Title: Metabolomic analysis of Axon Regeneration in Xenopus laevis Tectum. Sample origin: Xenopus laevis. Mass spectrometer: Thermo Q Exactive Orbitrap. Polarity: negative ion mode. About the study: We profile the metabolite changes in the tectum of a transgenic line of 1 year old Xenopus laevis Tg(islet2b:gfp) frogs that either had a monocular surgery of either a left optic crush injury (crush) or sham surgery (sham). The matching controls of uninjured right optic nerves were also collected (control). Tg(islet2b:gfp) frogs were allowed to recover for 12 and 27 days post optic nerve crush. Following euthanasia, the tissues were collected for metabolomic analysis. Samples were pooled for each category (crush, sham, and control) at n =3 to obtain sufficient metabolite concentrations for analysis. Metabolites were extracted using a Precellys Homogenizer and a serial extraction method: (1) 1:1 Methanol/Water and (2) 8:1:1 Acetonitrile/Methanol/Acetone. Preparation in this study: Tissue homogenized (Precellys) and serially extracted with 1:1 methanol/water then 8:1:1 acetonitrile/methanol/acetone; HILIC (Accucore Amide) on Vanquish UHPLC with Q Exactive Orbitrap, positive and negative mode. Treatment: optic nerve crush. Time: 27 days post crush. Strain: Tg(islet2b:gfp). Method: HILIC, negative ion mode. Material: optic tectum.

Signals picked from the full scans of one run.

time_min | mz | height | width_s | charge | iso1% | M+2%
0.08 | 162.8382 | 1.0e5 | 4 | - | - | -
0.13 | 134.8640 | 4.9e5 | 4 | - | - | -
0.13 | 160.8412 | 3.7e5 | 4 | 1 | 3 | -
0.13 | 134.8650 | 2.5e5 | 4 | - | - | -
0.13 | 218.0932 | 1.4e5 | 4 | - | - | -
0.13 | 164.8353 | 1.2e5 | 4 | - | - | -
0.13 | 92.0058 | 4.4e4 | 4 | - | - | -
0.13 | 255.8222 | 4.3e4 | 4 | - | - | -
0.20 | 172.0873 | 1.3e6 | 4 | 1 | 11 | 1
0.20 | 91.0024 | 1.2e6 | 3 | 1 | 3 | -
0.20 | 197.8075 | 9.7e5 | 4 | 1 | 2 | 49
0.20 | 134.8641 | 8.6e5 | 4 | - | - | -
0.20 | 195.8104 | 7.4e5 | 5 | 1 | 2 | -
0.20 | 160.8412 | 5.7e5 | 4 | 1 | 3 | 95
0.20 | 136.8620 | 3.8e5 | 4 | - | - | -
0.20 | 208.0643 | 2.6e5 | 5 | 1 | 11 | 31
0.20 | 164.8353 | 1.7e5 | 4 | - | - | -
0.20 | 218.0932 | 1.6e5 | 5 | 1 | 11 | -
0.20 | 235.0836 | 1.3e5 | 5 | 1 | 9 | -
0.20 | 155.8733 | 1.3e5 | 4 | - | - | -
0.20 | 136.8610 | 1.1e5 | 4 | - | - | -
0.20 | 190.9279 | 9.8e4 | 4 | - | - | -
0.20 | 201.8016 | 9.6e4 | 5 | - | - | -
0.20 | 187.8605 | 9.0e4 | 5 | - | - | -
0.20 | 205.8393 | 8.1e4 | 4 | - | - | -
0.20 | 165.0004 | 7.3e4 | 4 | - | - | -
0.20 | 207.8363 | 7.3e4 | 5 | - | - | -
0.20 | 138.8592 | 6.4e4 | 4 | - | - | -
0.20 | 189.8575 | 5.9e4 | 4 | - | - | -
0.20 | 257.8194 | 5.5e4 | 4 | - | - | -
0.20 | 180.9724 | 5.4e4 | 5 | - | - | -
0.20 | 255.8222 | 5.3e4 | 4 | - | - | -
0.20 | 170.8701 | 5.0e4 | 4 | - | - | -
0.20 | 137.0082 | 5.0e4 | 4 | - | - | -
0.20 | 421.2271 | 4.8e4 | 4 | 1 | 24 | -
0.20 | 180.8990 | 4.5e4 | 4 | - | - | -
0.22 | 80.9736 | 9.9e4 | 6 | - | - | -
0.22 | 158.9902 | 6.7e4 | 25 | - | - | -
0.24 | 91.0024 | 1.9e6 | 6 | 1 | 2 | -
0.27 | 91.0024 | 3.7e5 | 4 | 1 | 11 | -
0.33 | 134.8639 | 3.3e5 | 8 | - | - | -
0.33 | 164.8353 | 5.5e4 | 8 | - | - | -
0.38 | 80.9736 | 1.2e5 | 4 | - | - | -
0.40 | 91.0024 | 4.5e5 | 3 | - | - | -
0.45 | 112.9844 | 7.2e5 | 16 | - | - | -
0.47 | 132.8668 | 1.3e6 | 10 | - | - | -
0.47 | 172.0873 | 9.2e5 | 10 | 1 | 10 | 1
0.47 | 134.8640 | 6.9e5 | 5 | - | - | -
0.47 | 197.8074 | 6.7e5 | 9 | - | - | -
0.47 | 162.8383 | 3.8e5 | 5 | 1 | 3 | 33
0.47 | 136.8621 | 3.2e5 | 9 | - | - | -
0.47 | 199.8045 | 3.1e5 | 9 | - | - | -
0.47 | 218.0932 | 9.3e4 | 9 | 1 | 11 | -
0.47 | 155.8733 | 9.2e4 | 5 | - | - | -
0.47 | 187.8604 | 7.6e4 | 8 | 1 | 4 | 62
0.47 | 190.9279 | 7.3e4 | 8 | 1 | 3 | 9
0.47 | 138.8592 | 5.6e4 | 10 | - | - | -
0.48 | 91.0024 | 1.6e6 | 4 | 1 | 2 | 1
0.50 | 112.9845 | 6.8e5 | 6 | - | - | -
0.52 | 164.8354 | 5.3e4 | 5 | - | - | -
0.54 | 134.8651 | 8.9e4 | 7 | - | - | -
0.55 | 160.8412 | 3.7e5 | 7 | 1 | 3 | 14
0.55 | 164.8353 | 1.1e5 | 3 | - | - | -
0.55 | 155.8733 | 8.6e4 | 5 | - | - | -
0.55 | 189.8575 | 4.8e4 | 4 | - | - | -
0.61 | 91.0025 | 1.1e6 | 9 | - | - | -
0.62 | 91.0024 | 3.5e5 | 3 | - | - | -
0.66 | 91.0024 | 1.2e6 | 5 | - | - | -
0.67 | 91.0024 | 8.4e5 | 3 | 1 | 10 | 3
0.67 | 134.8640 | 2.7e5 | 5 | - | - | -
0.71 | 91.0024 | 3.8e6 | 6 | 1 | 2 | 1
0.71 | 172.0873 | 9.5e5 | 6 | 1 | 10 | -
0.71 | 160.8413 | 4.6e5 | 4 | - | - | -
0.71 | 162.8383 | 4.4e5 | 4 | - | - | -
0.71 | 136.8620 | 3.9e5 | 4 | - | - | -
0.71 | 218.0932 | 1.6e5 | 3 | 1 | 13 | -
0.71 | 164.8353 | 1.4e5 | 6 | - | - | -
0.71 | 286.0812 | 1.2e5 | 9 | - | - | -
0.71 | 136.8610 | 1.1e5 | 5 | - | - | -
0.71 | 155.8733 | 1.0e5 | 4 | - | - | -
0.71 | 235.0835 | 9.5e4 | 6 | - | - | -
0.71 | 190.9279 | 9.5e4 | 4 | - | - | -
0.71 | 187.8604 | 9.1e4 | 6 | - | - | -
0.71 | 180.9724 | 8.2e4 | 3 | - | - | -
0.71 | 158.9902 | 8.0e4 | 8 | - | - | -
0.71 | 138.8592 | 6.9e4 | 4 | - | - | -
0.71 | 82.9706 | 6.2e4 | 6 | - | - | -
0.71 | 189.8575 | 6.2e4 | 4 | - | - | -
0.71 | 165.0004 | 6.1e4 | 6 | 1 | 4 | -
0.71 | 128.9585 | 5.7e4 | 3 | - | - | -
0.71 | 221.8003 | 5.6e4 | 6 | - | - | -
0.71 | 137.0082 | 5.6e4 | 3 | - | - | -
0.71 | 421.2271 | 4.9e4 | 4 | 1 | 24 | -
0.71 | 180.8990 | 4.6e4 | 4 | - | - | -
0.71 | 248.9605 | 4.6e4 | 4 | - | - | -
0.71 | 223.7984 | 4.5e4 | 7 | 1 | 12 | 58
0.71 | 157.8716 | 4.2e4 | 5 | - | - | -
0.71 | 170.8701 | 4.2e4 | 6 | - | - | -
0.74 | 132.8668 | 8.6e5 | 8 | - | - | -
0.74 | 136.8622 | 9.2e4 | 10 | - | - | -
0.76 | 158.9902 | 5.0e4 | 5 | - | - | -
0.85 | 91.0024 | 1.5e6 | 7 | - | - | -
0.85 | 162.8382 | 4.6e5 | 4 | - | - | -
0.85 | 160.8412 | 4.6e5 | 4 | - | - | -
0.87 | 189.8575 | 9.6e4 | 6 | - | - | -
0.88 | 91.0024 | 6.6e5 | 4 | - | - | -
0.88 | 132.8668 | 5.1e5 | 6 | - | - | -
0.88 | 172.0873 | 4.8e5 | 5 | - | - | -
0.88 | 134.8639 | 2.9e5 | 5 | - | - | -
0.88 | 134.8648 | 1.6e5 | 5 | - | - | -
0.88 | 136.8621 | 1.4e5 | 4 | - | - | -
0.88 | 155.8733 | 8.2e4 | 5 | - | - | -
0.88 | 257.8193 | 7.0e4 | 5 | - | - | -
0.88 | 190.9279 | 5.8e4 | 5 | 1 | 3 | 12
0.92 | 112.9844 | 9.1e5 | 16 | - | - | -
0.92 | 160.8412 | 4.7e5 | 9 | - | - | -
0.95 | 112.9844 | 8.6e5 | 10 | - | - | -
0.95 | 162.8383 | 5.4e5 | 5 | - | - | -
1.01 | 80.9736 | 1.6e5 | 8 | 1 | 1 | -
1.01 | 92.0060 | 4.8e4 | 8 | - | - | -
1.02 | 134.8641 | 2.5e5 | 5 | - | - | -
1.02 | 136.8609 | 4.6e4 | 13 | - | - | -
1.08 | 112.9844 | 2.3e6 | 8 | 1 | 2 | 1
1.08 | 132.8668 | 5.1e5 | 7 | - | - | -
1.08 | 80.9736 | 1.8e5 | 6 | - | - | -
1.08 | 82.9707 | 6.9e4 | 9 | - | - | -
1.08 | 92.0058 | 6.4e4 | 7 | - | - | -
1.09 | 158.9902 | 2.8e5 | 12 | 1 | 3 | -
1.09 | 136.8610 | 8.9e4 | 5 | - | - | -
1.11 | 197.8074 | 2.0e6 | 10 | 1 | 2 | 46
1.11 | 195.8103 | 1.6e6 | 10 | 1 | 2 | -
1.11 | 160.8412 | 1.4e6 | 5 | 1 | 3 | 96
1.11 | 172.0873 | 5.3e5 | 5 | 1 | 10 | -
1.11 | 134.8640 | 5.1e5 | 5 | - | - | -
1.11 | 164.8353 | 4.6e5 | 5 | 1 | 2 | 11
1.11 | 286.0812 | 3.7e5 | 6 | 1 | 13 | 1
1.11 | 136.8620 | 2.7e5 | 5 | - | - | -
1.11 | 187.8604 | 2.6e5 | 6 | - | - | -
1.11 | 201.8016 | 2.1e5 | 10 | 1 | 3 | 8
1.11 | 205.8393 | 1.8e5 | 5 | 1 | 3 | 101
1.11 | 189.8575 | 1.7e5 | 6 | 1 | 3 | 15
1.11 | 155.8733 | 1.3e5 | 4 | 1 | 1 | 33
1.11 | 255.8222 | 1.2e5 | 5 | - | - | -
1.11 | 257.8193 | 1.2e5 | 6 | - | - | -
1.11 | 190.9279 | 1.0e5 | 5 | 1 | 5 | 11
1.11 | 193.8151 | 9.5e4 | 12 | - | - | -
1.11 | 158.8459 | 9.0e4 | 4 | - | - | -
1.11 | 180.9724 | 6.9e4 | 4 | - | - | -
1.11 | 218.0932 | 6.0e4 | 5 | 1 | 15 | -
1.11 | 209.8334 | 5.3e4 | 5 | - | - | -
1.11 | 137.0082 | 5.2e4 | 4 | - | - | -
1.11 | 138.8592 | 5.2e4 | 4 | - | - | -
1.11 | 172.8672 | 5.2e4 | 5 | - | - | -
1.11 | 68.9944 | 5.0e4 | 6 | - | - | -
1.11 | 128.9585 | 4.8e4 | 4 | - | - | -
1.11 | 180.8990 | 4.8e4 | 5 | - | - | -
1.11 | 148.0065 | 4.3e4 | 4 | - | - | -
1.11 | 421.2271 | 4.3e4 | 5 | 1 | 23 | -
1.11 | 259.8164 | 4.2e4 | 5 | - | - | -
1.13 | 132.8668 | 1.0e6 | 5 | - | - | -
1.13 | 134.8650 | 2.9e5 | 6 | - | - | -
1.13 | 170.8701 | 8.1e4 | 6 | - | - | -
1.20 | 190.9280 | 4.9e4 | 4 | - | - | -
1.23 | 112.9844 | 1.3e6 | 13 | - | - | -
1.29 | 162.8383 | 9.6e4 | 6 | - | - | -
1.32 | 212.8844 | 4.4e4 | 7 | - | - | -
1.36 | 160.8412 | 5.9e4 | 6 | - | - | -
1.39 | 112.9845 | 6.4e5 | 5 | - | - | -
1.41 | 91.0024 | 5.1e5 | 4 | - | - | -
1.44 | 112.9844 | 1.0e6 | 6 | - | - | -
1.48 | 136.8621 | 1.4e5 | 6 | - | - | -
1.48 | 160.8412 | 8.6e4 | 4 | - | - | -
1.50 | 91.0024 | 2.3e6 | 9 | 1 | 2 | -
1.50 | 146.9650 | 1.1e5 | 6 | - | - | -
1.50 | 136.8609 | 7.1e4 | 8 | - | - | -
1.50 | 129.9748 | 4.8e4 | 6 | - | - | -
1.53 | 91.0024 | 1.2e6 | 3 | 1 | 4 | 2
1.53 | 241.8989 | 6.2e5 | 9 | 1 | 0 | 36
1.53 | 134.8639 | 4.0e5 | 8 | - | - | -
1.53 | 222.8295 | 1.5e5 | 9 | 1 | 2 | 97
1.53 | 80.9736 | 8.8e4 | 10 | - | - | -
1.53 | 226.8237 | 4.8e4 | 9 | - | - | -
1.53 | 186.8971 | 4.6e4 | 7 | - | - | -
1.55 | 91.0024 | 2.4e6 | 4 | - | - | -
1.55 | 197.8074 | 2.3e6 | 8 | 1 | 2 | 44
1.55 | 112.9844 | 1.2e6 | 14 | - | - | -
1.55 | 214.8796 | 1.0e6 | 7 | 1 | 0 | 31
1.55 | 132.8668 | 7.6e5 | 7 | - | - | -
1.55 | 187.8604 | 6.1e5 | 7 | 1 | 3 | 62
1.55 | 235.0835 | 4.6e5 | 7 | 1 | 11 | 1
1.55 | 134.8642 | 3.8e5 | 5 | - | - | -
1.55 | 201.8015 | 2.3e5 | 8 | 1 | 2 | 8
1.55 | 136.8621 | 2.0e5 | 4 | - | - | -
1.55 | 160.8412 | 1.4e5 | 4 | 1 | 4 | 92
1.55 | 146.9650 | 1.3e5 | 4 | - | - | -
1.55 | 193.8151 | 1.1e5 | 8 | - | - | -
1.55 | 107.9927 | 1.1e5 | 6 | - | - | -
1.55 | 205.8392 | 9.3e4 | 7 | 1 | 2 | -
1.55 | 155.8733 | 8.9e4 | 8 | - | - | -
1.55 | 245.8948 | 7.9e4 | 9 | - | - | -
1.55 | 212.8843 | 6.6e4 | 6 | - | - | -
1.55 | 218.0932 | 6.2e4 | 7 | 1 | 11 | -
1.55 | 191.8546 | 6.2e4 | 7 | - | - | -
1.55 | 208.0643 | 5.3e4 | 10 | - | - | -
1.55 | 165.0004 | 5.2e4 | 9 | - | - | -
1.55 | 257.8193 | 4.9e4 | 7 | - | - | -
1.55 | 173.0906 | 4.8e4 | 7 | 1 | 5 | -
1.55 | 255.8221 | 4.8e4 | 7 | - | - | -
1.55 | 240.9020 | 4.4e4 | 9 | 1 | 5 | 31
1.55 | 180.9724 | 4.2e4 | 9 | 1 | 3 | -
1.65 | 160.8412 | 8.2e4 | 4 | - | - | -
1.76 | 235.0835 | 3.7e5 | 4 | - | - | -
1.76 | 189.8575 | 2.6e5 | 4 | 1 | 3 | 15
1.76 | 136.8620 | 1.7e5 | 4 | - | - | -
1.76 | 160.8412 | 1.5e5 | 4 | - | - | -
1.76 | 216.8767 | 1.1e5 | 4 | - | - | -
1.76 | 107.9927 | 7.7e4 | 4 | - | - | -
1.76 | 155.8733 | 7.6e4 | 4 | - | - | -
1.76 | 205.8392 | 6.9e4 | 4 | - | - | -
1.76 | 136.8609 | 6.4e4 | 4 | - | - | -
1.76 | 165.0004 | 5.2e4 | 16 | - | - | -
1.76 | 255.8222 | 4.8e4 | 4 | - | - | -
1.76 | 257.8193 | 4.5e4 | 4 | - | - | -
1.76 | 221.8002 | 4.2e4 | 25 | - | - | -
1.77 | 91.0024 | 8.7e5 | 3 | 1 | 5 | 2
1.86 | 162.8383 | 2.0e5 | 7 | - | - | -
1.86 | 164.8353 | 5.1e4 | 4 | - | - | -
1.88 | 91.0024 | 4.3e5 | 4 | - | - | -
1.90 | 112.9845 | 9.0e5 | 4 | - | - | -
1.91 | 91.0024 | 1.2e6 | 7 | - | - | -
1.93 | 132.8668 | 1.0e6 | 9 | - | - | -
1.93 | 134.8640 | 4.8e5 | 9 | - | - | -
1.93 | 187.8605 | 4.7e5 | 10 | 1 | 3 | 64
1.93 | 235.0836 | 4.1e5 | 10 | 1 | 11 | 1
1.93 | 160.8412 | 2.9e5 | 8 | 1 | 3 | 96
1.93 | 136.8621 | 2.7e5 | 6 | - | - | -
1.93 | 214.8797 | 2.2e5 | 9 | 1 | 3 | 31
1.93 | 218.0932 | 9.9e4 | 10 | 1 | 11 | -
1.93 | 164.8354 | 9.2e4 | 8 | - | - | -
1.93 | 221.8003 | 7.8e4 | 6 | - | - | -
1.93 | 205.8393 | 7.6e4 | 10 | 1 | 3 | 95
1.93 | 255.8222 | 6.2e4 | 7 | - | - | -
1.93 | 257.8194 | 6.1e4 | 7 | - | - | -
1.93 | 190.9280 | 4.8e4 | 8 | - | - | -
1.93 | 138.8592 | 4.6e4 | 10 | - | - | -
1.93 | 191.8546 | 4.4e4 | 8 | - | - | -
1.95 | 112.9844 | 1.4e6 | 6 | - | - | -
1.95 | 172.0873 | 8.6e5 | 7 | 1 | 10 | -
1.95 | 286.0812 | 3.7e5 | 7 | 1 | 13 | 1
1.95 | 134.8650 | 2.0e5 | 10 | - | - | -
1.95 | 155.8733 | 1.1e5 | 4 | - | - | -
1.95 | 193.8151 | 9.9e4 | 10 | - | - | -
1.95 | 136.8610 | 8.8e4 | 6 | - | - | -
1.95 | 223.7985 | 7.3e4 | 9 | 1 | 12 | 60
1.95 | 198.8079 | 4.9e4 | 10 | 1 | 13 | -
1.98 | 158.9902 | 1.1e5 | 19 | - | - | -
1.98 | 178.8149 | 6.5e4 | 6 | - | - | -
1.98 | 107.9927 | 6.4e4 | 4 | - | - | -
1.98 | 176.8167 | 5.7e4 | 3 | - | - | -
1.98 | 92.0058 | 4.6e4 | 5 | - | - | -
2.04 | 91.0024 | 2.2e5 | 4 | - | - | -
2.09 | 91.0024 | 5.3e5 | 3 | 1 | 5 | 2
2.11 | 80.9736 | 9.2e4 | 28 | - | - | -
2.12 | 91.0024 | 1.5e6 | 8 | 1 | 2 | 1
2.12 | 162.8383 | 1.8e5 | 5 | - | - | -
2.12 | 178.8148 | 7.4e4 | 5 | - | - | -
2.12 | 241.7578 | 7.2e4 | 9 | - | - | -
2.12 | 176.8167 | 5.6e4 | 6 | - | - | -
2.12 | 164.8353 | 5.4e4 | 6 | 1 | 4 | -
2.12 | 239.7602 | 5.3e4 | 9 | - | - | -
2.12 | 243.7552 | 5.2e4 | 8 | - | - | -
2.12 | 193.8151 | 5.2e4 | 8 | - | - | -
2.21 | 91.0024 | 4.4e5 | 3 | - | - | -
2.21 | 187.8605 | 2.2e5 | 7 | - | - | -
2.21 | 189.8575 | 1.4e5 | 7 | - | - | -
2.21 | 214.8797 | 1.1e5 | 4 | - | - | -
2.21 | 190.9280 | 4.2e4 | 4 | - | - | -
2.23 | 221.8003 | 4.9e4 | 7 | - | - | -
2.23 | 223.7985 | 4.8e4 | 10 | - | - | -
2.26 | 178.9767 | 5.5e4 | 17 | 1 | 5 | -
2.28 | 112.9844 | 1.0e6 | 5 | - | - | -
2.30 | 162.9816 | 4.3e4 | 14 | 1 | 5 | -
2.32 | 193.8151 | 7.5e4 | 8 | - | - | -
2.33 | 197.8074 | 1.6e6 | 6 | 1 | 2 | 47
2.33 | 112.9844 | 1.5e6 | 7 | 1 | 2 | 1
2.33 | 195.8104 | 1.2e6 | 8 | 1 | 2 | -
2.33 | 172.0873 | 1.1e6 | 5 | 1 | 3 | -
2.33 | 286.0812 | 4.7e5 | 9 | 1 | 12 | -
2.33 | 132.8669 | 4.6e5 | 4 | - | - | -
2.33 | 235.0836 | 3.0e5 | 4 | 1 | 10 | 1
2.33 | 134.8639 | 2.6e5 | 12 | - | - | -
2.33 | 160.8413 | 2.1e5 | 4 | 1 | 3 | 95
2.33 | 201.8016 | 1.6e5 | 6 | - | - | -
2.33 | 134.8649 | 1.6e5 | 13 | - | - | -
2.33 | 218.0933 | 1.3e5 | 5 | 1 | 11 | -
2.33 | 136.8620 | 1.2e5 | 9 | - | - | -
2.33 | 158.9903 | 1.1e5 | 29 | - | - | -
2.33 | 173.0907 | 1.1e5 | 4 | 1 | 4 | -
2.33 | 165.0005 | 7.6e4 | 10 | 1 | 4 | -
2.33 | 164.8354 | 6.7e4 | 4 | - | - | -
2.33 | 212.9789 | 5.7e4 | 29 | - | - | -
2.33 | 155.8733 | 5.2e4 | 5 | - | - | -
2.33 | 255.8222 | 4.7e4 | 4 | - | - | -
2.33 | 257.8194 | 4.7e4 | 4 | - | - | -
2.33 | 176.8167 | 4.5e4 | 4 | - | - | -
2.33 | 136.8610 | 4.4e4 | 8 | - | - | -
2.45 | 112.9845 | 1.0e6 | 3 | - | - | -
2.45 | 132.8669 | 3.3e5 | 5 | - | - | -
2.45 | 160.8413 | 1.5e5 | 5 | - | - | -
2.45 | 162.8383 | 1.4e5 | 3 | - | - | -
2.45 | 136.8621 | 8.0e4 | 7 | - | - | -
2.45 | 82.9529 | 5.7e4 | 12 | - | - | -
2.49 | 112.9844 | 1.2e6 | 10 | - | - | -
2.54 | 193.8151 | 5.2e4 | 16 | - | - | -
2.58 | 91.0024 | 3.1e5 | 5 | - | - | -
2.58 | 178.9766 | 4.2e4 | 5 | - | - | -
2.61 | 91.0024 | 1.5e6 | 4 | - | - | -
2.65 | 91.0024 | 1.4e6 | 4 | 1 | 3 | 1
2.65 | 82.9529 | 7.3e4 | 5 | - | - | -
2.65 | 178.9766 | 4.6e4 | 8 | - | - | -
2.66 | 91.0024 | 9.7e5 | 4 | 1 | 5 | 2
2.66 | 80.9735 | 5.2e4 | 8 | - | - | -
2.68 | 112.9844 | 9.3e5 | 5 | - | - | -
2.68 | 160.8412 | 1.2e5 | 12 | - | - | -
2.70 | 91.0024 | 2.2e6 | 5 | 1 | 2 | 1
2.70 | 132.8668 | 2.0e5 | 8 | - | - | -
2.70 | 162.8383 | 1.1e5 | 6 | - | - | -
2.75 | 91.0024 | 5.4e5 | 4 | 1 | 10 | 4
2.77 | 160.8412 | 9.3e4 | 6 | - | - | -
2.79 | 112.9844 | 1.1e6 | 13 | - | - | -
2.79 | 80.9736 | 1.4e5 | 5 | - | - | -
2.79 | 162.8382 | 8.7e4 | 4 | - | - | -
2.79 | 82.9706 | 5.0e4 | 5 | - | - | -
2.84 | 91.0024 | 3.4e5 | 6 | - | - | -
2.86 | 178.9766 | 6.3e4 | 4 | - | - | -
2.86 | 162.9816 | 4.3e4 | 19 | - | - | -
2.89 | 91.0024 | 2.1e6 | 8 | 1 | 2 | 1
2.89 | 160.8412 | 1.5e5 | 3 | - | - | -
2.89 | 162.8383 | 1.3e5 | 4 | - | - | -
2.89 | 256.0496 | 1.3e5 | 4 | - | - | -
2.89 | 164.8353 | 4.8e4 | 4 | - | - | -
2.91 | 91.0024 | 1.8e6 | 3 | 1 | 3 | 1
2.91 | 158.9902 | 1.2e5 | 20 | - | - | -
2.91 | 84.9499 | 5.0e4 | 5 | - | - | -
2.98 | 197.8074 | 1.7e6 | 14 | 1 | 2 | 46
2.98 | 112.9844 | 1.3e6 | 12 | - | - | -
2.98 | 195.8104 | 1.3e6 | 14 | 1 | 2 | -
2.98 | 132.8668 | 4.0e5 | 4 | - | - | -
2.98 | 235.0835 | 2.4e5 | 4 | - | - | -
2.98 | 134.8639 | 2.4e5 | 4 | - | - | -
2.98 | 82.9529 | 2.4e5 | 4 | - | - | -
2.98 | 162.8383 | 2.3e5 | 4 | - | - | -
2.98 | 201.8016 | 1.7e5 | 14 | 1 | 2 | -
2.98 | 218.0932 | 1.6e5 | 14 | 1 | 12 | -
2.98 | 134.8649 | 1.4e5 | 12 | - | - | -
2.98 | 92.0058 | 8.7e4 | 4 | - | - | -
2.98 | 193.8151 | 8.4e4 | 14 | - | - | -
2.98 | 187.8604 | 7.6e4 | 3 | - | - | -
2.98 | 164.8353 | 7.6e4 | 4 | - | - | -
2.98 | 205.8393 | 6.6e4 | 4 | - | - | -
2.98 | 207.8363 | 6.5e4 | 4 | - | - | -
2.98 | 258.0467 | 6.3e4 | 4 | 1 | 10 | -
2.98 | 82.9706 | 5.9e4 | 4 | - | - | -
2.98 | 128.9585 | 5.3e4 | 4 | - | - | -
2.98 | 257.8193 | 5.2e4 | 4 | - | - | -
2.98 | 255.8222 | 4.9e4 | 4 | - | - | -
2.98 | 189.8575 | 4.8e4 | 3 | - | - | -
2.98 | 107.9927 | 4.5e4 | 4 | - | - | -
3.00 | 91.0024 | 1.3e6 | 5 | 1 | 0 | 2
3.01 | 178.9766 | 5.1e4 | 12 | 1 | 4 | -
3.03 | 112.9845 | 9.2e5 | 5 | - | - | -
3.12 | 172.0873 | 1.3e6 | 14 | 1 | 10 | 1
3.12 | 132.8669 | 4.5e5 | 6 | - | - | -
3.12 | 160.8413 | 2.8e5 | 4 | - | - | -
3.12 | 162.8383 | 2.6e5 | 4 | 1 | 3 | 33
3.12 | 134.8640 | 2.2e5 | 6 | - | - | -
3.12 | 208.0643 | 2.1e5 | 14 | - | - | -
3.12 | 256.0496 | 2.0e5 | 9 | 1 | 10 | -
3.12 | 136.8621 | 1.2e5 | 8 | - | - | -
3.12 | 187.8605 | 7.5e4 | 4 | - | - | -
3.12 | 210.0614 | 6.3e4 | 14 | - | - | -
3.12 | 207.8364 | 5.9e4 | 5 | 1 | 4 | -
3.12 | 189.8575 | 4.5e4 | 6 | - | - | -
3.12 | 136.8610 | 4.3e4 | 5 | - | - | -
3.14 | 91.0024 | 1.4e6 | 7 | - | - | -
3.14 | 112.9844 | 1.1e6 | 12 | - | - | -
3.14 | 82.9529 | 1.3e5 | 7 | - | - | -
3.14 | 84.9499 | 4.7e4 | 6 | - | - | -
3.26 | 80.9736 | 1.6e5 | 7 | - | - | -
3.26 | 92.0058 | 7.3e4 | 4 | - | - | -
3.26 | 82.9707 | 6.2e4 | 3 | - | - | -
3.26 | 84.9499 | 5.4e4 | 3 | - | - | -
3.26 | 107.9927 | 4.2e4 | 4 | - | - | -
3.31 | 91.0024 | 1.9e6 | 5 | - | - | -
3.34 | 112.9844 | 6.9e5 | 10 | - | - | -
3.34 | 151.0253 | 4.6e4 | 8 | - | - | -
3.41 | 91.0024 | 2.3e6 | 4 | - | - | -
3.41 | 112.9845 | 7.0e5 | 6 | - | - | -
3.41 | 132.8668 | 2.3e5 | 3 | - | - | -
3.41 | 134.8648 | 9.6e4 | 8 | - | - | -
